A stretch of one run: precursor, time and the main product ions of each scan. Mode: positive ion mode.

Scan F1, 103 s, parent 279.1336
147.0918=100
279.1336=22

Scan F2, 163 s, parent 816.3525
210.0874=10
678.3099=31
780.3322=6
798.3425=77
816.3531=100

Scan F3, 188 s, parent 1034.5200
197.1286=4
243.1016=8
257.1243=10
282.1120=29
296.1964=6
300.1224=23
428.1815=4
461.2758=100
463.2188=4
556.2404=25
574.2512=39
589.3347=5
699.3826=5
717.3937=16
742.3793=4
752.3611=14
770.3721=27
851.4307=13
869.4410=68

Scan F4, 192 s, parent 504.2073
169.1223=52
299.0613=10
300.0613=9
313.0950=7
463.1275=100
481.1383=36
494.6930=7
504.2071=5

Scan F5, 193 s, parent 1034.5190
243.1015=8
257.1243=8
282.1121=32
300.1225=15
428.1821=5
446.1924=4
461.2759=100
556.2407=20
574.2511=39
589.3344=6
699.3833=5
717.3932=15
752.3619=12
770.3723=26
851.4305=13
869.4409=58

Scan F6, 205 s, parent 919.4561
168.0656=11
197.1285=9
257.1244=28
284.1278=5
296.1237=10
302.1382=24
362.2079=100
424.1830=7
430.1975=26
447.2241=13
472.2557=5
490.2662=11
540.2455=7
541.2296=6
558.2564=76
583.2880=6
600.3148=7
601.2985=5
618.3253=21
655.3094=7
726.3829=6
737.3517=6
754.3778=32
901.4473=7
919.4573=9

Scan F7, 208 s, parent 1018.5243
168.0656=6
257.1242=16
296.1235=6
296.1962=6
302.1380=14
424.1827=5
430.1974=15
447.2239=8
461.2759=100
541.2293=4
558.2562=63
589.3347=6
655.3090=5
699.3829=7
717.3934=17
726.3825=6
737.3510=5
754.3777=46
825.4510=5
836.4195=6
853.4464=81

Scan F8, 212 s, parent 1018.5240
168.0656=6
257.1243=15
296.1235=6
296.1963=6
302.1381=14
424.1828=4
430.1974=16
447.2241=8
461.2760=100
540.2454=4
558.2563=61
589.3348=5
655.3093=4
699.3830=7
717.3936=17
726.3828=6
737.3511=4
754.3777=46
825.4512=4
836.4194=5
853.4466=79

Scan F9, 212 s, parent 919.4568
168.0656=13
197.1285=10
257.1244=32
284.1277=5
296.1236=11
302.1382=28
362.2078=100
424.1829=7
430.1976=24
447.2241=14
472.2557=6
490.2663=12
540.2455=6
541.2294=5
558.2565=71
583.2880=6
600.3146=7
601.2986=5
618.3252=21
655.3093=7
726.3828=6
737.3513=5
754.3778=28
901.4464=8
919.4570=6

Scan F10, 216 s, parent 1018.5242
168.0656=5
197.1284=4
257.1243=16
296.1235=5
296.1963=6
302.1380=12
430.1974=14
447.2239=7
461.2759=100
558.2563=58
589.3348=5
655.3090=4
699.3829=5
717.3934=15
726.3828=7
737.3511=4
754.3776=44
825.4509=4
836.4194=5
853.4464=74
1000.5141=4

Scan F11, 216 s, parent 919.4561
168.0656=13
197.1284=10
257.1243=31
284.1277=5
296.1235=10
302.1381=26
362.2076=100
407.1563=4
424.1827=7
430.1974=25
447.2239=14
472.2554=6
490.2661=11
540.2452=5
541.2293=6
558.2562=69
583.2878=7
600.3145=7
601.2983=5
618.3250=19
655.3089=7
726.3826=5
737.3508=5
754.3776=26
901.4458=10
919.4562=5

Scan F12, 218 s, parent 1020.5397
168.0656=6
257.1244=18
296.1237=6
296.1964=7
302.1382=14
424.1830=5
424.2558=5
430.1977=15
447.2240=8
461.2761=7
462.2796=9
463.2921=94
552.3142=5
558.2565=70
559.2598=5
591.3511=5
655.3094=5
719.4095=23
726.3829=8
737.3513=5
754.3780=56
756.3843=5
825.4515=6
836.4198=5
853.4467=100
854.4495=5
855.4520=11
1002.5290=6

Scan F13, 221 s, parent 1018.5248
168.0656=6
257.1243=17
296.1235=5
296.1963=7
302.1381=14
424.1829=5
430.1974=15
447.2240=8
461.2760=100
552.3141=4
558.2563=63
589.3348=6
655.3091=4
699.3829=7
717.3936=18
726.3828=7
737.3512=5
754.3778=46
825.4512=5
836.4195=5
853.4466=82
1000.5143=4

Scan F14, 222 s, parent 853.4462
168.0656=17
197.1285=6
257.1244=41
268.2017=6
284.1277=10
296.1236=14
296.1963=15
302.1382=38
407.1563=6
424.1829=8
424.2556=9
430.1975=35
447.2240=20
540.2456=9
541.2294=9
552.3141=8
558.2564=100
655.3092=7
726.3828=10
737.3512=8
754.3779=64
836.4196=6
853.4464=44

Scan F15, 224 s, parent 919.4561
168.0657=12
197.1286=10
257.1244=31
284.1279=5
296.1237=11
302.1382=27
362.2079=100
407.1564=4
424.1831=7
430.1976=26
447.2242=13
472.2555=5
490.2664=13
540.2452=6
541.2293=5
558.2565=77
583.2881=7
600.3148=7
601.2988=6
618.3253=24
655.3093=6
726.3830=7
737.3513=5
754.3778=32
901.4466=10
919.4570=7

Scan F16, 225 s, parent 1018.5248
168.0656=5
197.1285=4
257.1244=15
296.1236=4
296.1964=6
302.1382=13
430.1975=15
447.2241=7
461.2761=100
558.2565=59
589.3351=5
655.3092=4
699.3829=5
717.3937=15
726.3829=7
737.3510=4
754.3778=46
825.4515=4
836.4196=5
853.4465=73
1000.5141=4

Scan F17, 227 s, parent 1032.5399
168.0657=5
257.1244=17
296.1237=4
302.1383=13
310.2121=5
430.1976=12
447.2242=6
461.2762=6
475.2919=100
558.2566=58
603.3513=6
655.3093=5
713.3988=7
726.3832=4
731.4097=17
754.3779=28
768.3936=23
839.4673=5
850.4354=5
867.4623=81

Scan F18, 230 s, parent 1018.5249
168.0656=5
257.1243=16
296.1235=4
296.1963=6
302.1381=14
430.1974=14
447.2240=7
461.2760=100
558.2563=61
589.3348=5
655.3090=4
699.3829=7
717.3936=16
726.3827=7
737.3511=4
754.3777=43
825.4510=5
836.4195=5
853.4466=78
1000.5142=4

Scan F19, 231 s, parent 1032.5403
168.0656=5
257.1244=17
296.1237=5
302.1382=12
310.2119=6
424.1829=5
430.1974=14
447.2242=6
461.2759=6
475.2918=100
558.2564=54
655.3094=6
669.3250=10
713.3990=6
731.4094=14
754.3776=26
768.3932=25
839.4670=4
850.4354=6
867.4619=81
1014.5295=4

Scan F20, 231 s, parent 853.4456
168.0657=14
239.1141=4
257.1244=35
268.2019=6
284.1279=10
296.1237=15
296.1964=14
302.1382=35
407.1564=4
424.1831=9
424.2557=10
430.1975=37
447.2240=16
540.2458=7
541.2296=8
552.3140=6
558.2565=100
655.3096=5
726.3825=12
737.3513=9
754.3779=66
825.4506=4
836.4199=5
853.4463=51

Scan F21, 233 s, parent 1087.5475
168.0658=4
257.1245=10
296.1964=5
302.1381=10
430.1973=9
447.2238=5
530.2974=100
558.2562=35
655.3087=4
658.3566=4
754.3778=28
786.4153=13
853.4463=38
1087.5520=23

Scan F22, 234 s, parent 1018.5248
168.0656=5
257.1244=15
296.1236=5
296.1963=6
302.1381=13
424.1832=4
430.1974=16
447.2240=7
461.2761=100
558.2563=64
589.3350=6
655.3095=4
699.3830=8
717.3937=18
726.3826=7
737.3511=4
754.3777=49
825.4513=5
836.4191=6
853.4463=87
1000.5140=4

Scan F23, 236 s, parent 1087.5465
257.1241=12
302.1385=9
430.1971=14
486.3071=7
530.2975=100
558.2565=47
726.3848=5
737.3494=6
754.3778=38
786.4157=15
853.4458=51

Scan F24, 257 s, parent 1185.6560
257.1246=9
296.1964=4
302.1385=7
430.1974=6
460.2921=9
558.2563=38
610.3969=4
628.4075=11
655.3094=4
754.3781=36
825.4513=5
836.4189=5
853.4464=76
999.5295=8
1000.5145=45
1017.5415=100
1167.6462=5
1185.6565=20

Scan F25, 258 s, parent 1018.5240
168.0658=6
257.1245=18
296.1236=5
296.1966=7
302.1382=12
424.1832=5
424.2559=5
430.1977=15
447.2242=8
461.2762=100
540.2457=4
558.2565=58
589.3350=5
655.3090=5
699.3837=6
717.3940=15
726.3833=7
754.3780=44
825.4517=5
836.4194=7
853.4465=75
854.4495=6
1001.5182=6

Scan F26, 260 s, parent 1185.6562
257.1230=5
302.1369=4
430.1980=5
460.2924=12
558.2565=29
628.4077=13
754.3778=31
853.4465=66
999.5311=7
1000.5147=54
1017.5413=100
1167.6464=5
1185.6562=28

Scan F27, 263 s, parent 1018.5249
168.0656=6
257.1244=15
296.1238=4
296.1964=7
302.1381=14
424.1830=4
430.1975=16
447.2241=8
461.2762=100
558.2563=58
589.3357=5
655.3094=5
699.3834=7
717.3937=17
726.3824=6
754.3779=47
825.4506=5
836.4200=5
853.4464=78

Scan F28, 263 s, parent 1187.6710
257.1244=6
300.1954=11
302.1379=6
430.1973=5
558.2567=26
612.4136=16
754.3782=29
853.4467=76
999.5292=5
1000.5147=46
1017.5415=84
1169.6611=100
1187.6702=16

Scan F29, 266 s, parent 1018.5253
168.0656=5
257.1244=14
296.1236=5
296.1966=7
302.1383=13
424.1828=5
424.2556=5
430.1977=16
447.2240=8
461.2762=100
558.2566=62
589.3360=6
655.3091=5
699.3827=6
717.3940=17
726.3823=9
737.3510=4
754.3779=53
836.4197=6
853.4465=86
1000.5146=5

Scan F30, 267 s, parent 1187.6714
257.1245=6
300.1953=10
416.2913=6
430.1974=6
558.2565=27
612.4125=14
630.4234=8
754.3779=20
853.4464=65
854.4457=5
855.4512=4
1000.5143=19
1017.5411=27
1169.6614=100
1187.6719=8

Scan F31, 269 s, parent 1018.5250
168.0657=6
257.1244=16
296.1964=6
302.1382=15
424.1826=5
430.1976=12
447.2241=8
461.2762=100
541.2297=4
558.2565=64
589.3349=7
655.3096=4
699.3828=7
717.3936=18
726.3832=6
737.3513=5
754.3777=48
825.4514=5
836.4194=6
853.4465=88
1000.5132=4
1001.5176=4

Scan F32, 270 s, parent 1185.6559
257.1244=8
302.1382=4
430.1978=7
460.2921=12
558.2564=35
610.3970=5
628.4080=15
726.3829=7
754.3776=30
853.4464=84
999.5311=7
1000.5146=47
1017.5414=100
1167.6434=6
1185.6560=25

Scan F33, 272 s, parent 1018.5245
168.0657=5
257.1245=13
296.1236=5
296.1965=6
302.1382=12
424.1828=4
430.1977=16
447.2240=7
461.2762=100
540.2458=5
552.3138=4
558.2564=60
589.3356=5
655.3098=4
699.3831=8
717.3939=18
726.3823=9
737.3510=4
754.3779=57
825.4503=6
836.4188=6
853.4465=82
1001.5198=6

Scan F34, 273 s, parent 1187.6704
257.1242=9
300.1954=10
302.1385=6
416.2912=5
430.1972=8
461.2762=14
462.2795=7
558.2565=31
612.4128=20
630.4229=5
754.3780=26
755.3791=5
853.4464=61
854.4498=9
855.4497=9
1000.5140=21
1002.5234=6
1017.5414=33
1018.5389=6
1019.5466=24
1022.5648=6
1169.6611=100
1187.6697=17

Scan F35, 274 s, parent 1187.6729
257.1244=8
300.1953=9
302.1383=5
416.2909=5
430.1967=6
461.2761=19
462.2797=10
558.2564=29
612.4134=14
630.4233=5
726.3721=5
727.3748=6
754.3774=22
853.4464=63
923.4954=8
1000.5137=16
1017.5406=12
1022.5654=15
1169.6614=100
1187.6732=15

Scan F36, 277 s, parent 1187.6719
257.1243=9
300.1954=13
461.2762=18
462.2798=11
558.2568=16
612.4125=12
726.3714=4
727.3762=6
754.3783=18
853.4466=43
923.4961=7
1000.5155=10
1017.5415=8
1018.5429=4
1019.5474=8
1022.5654=9
1169.6615=100
1187.6692=7

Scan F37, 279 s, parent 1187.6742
257.1245=6
300.1953=13
461.2762=28
462.2795=17
558.2562=15
612.4132=8
718.3967=5
726.3712=8
727.3746=13
754.3780=12
853.4464=40
923.4961=12
1000.5153=14
1017.5421=13
1022.5646=14
1169.6615=100
1187.6742=5

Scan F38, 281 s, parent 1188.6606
257.1243=15
267.1699=6
296.1963=5
461.2759=6
462.2792=4
463.2918=100
558.2559=6
559.2589=4
580.3027=4
591.3513=8
598.3133=10
615.3391=6
719.4094=29
726.3716=48
754.3768=5
755.3813=6
823.4250=5
853.4468=11
854.4493=17
894.4984=5
905.4673=5
922.4930=39
1004.5335=4
1021.5610=65
1023.5675=6
1158.6614=4
1170.6638=30
1188.6732=11

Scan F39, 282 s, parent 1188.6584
257.1244=12
461.2758=6
462.2798=7
463.2919=100
552.3145=6
558.2567=6
591.3511=6
598.3126=9
615.3388=5
708.3610=5
719.4095=25
726.3716=50
754.3771=6
853.4462=9
854.4497=11
894.4956=6
922.4929=39
1021.5610=65
1170.6647=31
1188.6740=10

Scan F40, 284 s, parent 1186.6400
257.1245=11
296.1965=5
461.2762=100
589.3352=6
598.3129=10
615.3392=6
699.3835=6
717.3937=18
726.3716=40
922.4932=28
1021.5616=46

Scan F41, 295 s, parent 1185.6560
257.1246=4
302.1385=8
430.1975=8
558.2564=40
628.4077=12
726.3839=4
754.3779=29
825.4506=4
836.4188=4
853.4466=100
1167.6454=7
1185.6569=14

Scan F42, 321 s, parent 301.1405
300.9921=2
301.0749=1
301.1064=2
301.1268=14
301.1406=100
301.1616=8
301.1753=8
301.2148=24
301.2522=2
301.2718=1

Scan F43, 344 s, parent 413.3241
371.1629=1
372.1665=5
372.2601=1
372.2961=6
372.3286=1
413.3243=100

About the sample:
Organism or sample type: Methylobacter tundripaludum
Acquired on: Q-Exactive
Preparation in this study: Q-Exactive LC-MS/MS with collision energy 15 or stepped; HPLC fractions of extract re-analysed.
Method: collision energy 15
Data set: Methylobacter Natural Product Discovery
Keywords: Natural Products, Mass spectrometry, MS/MS, Discovery
Repository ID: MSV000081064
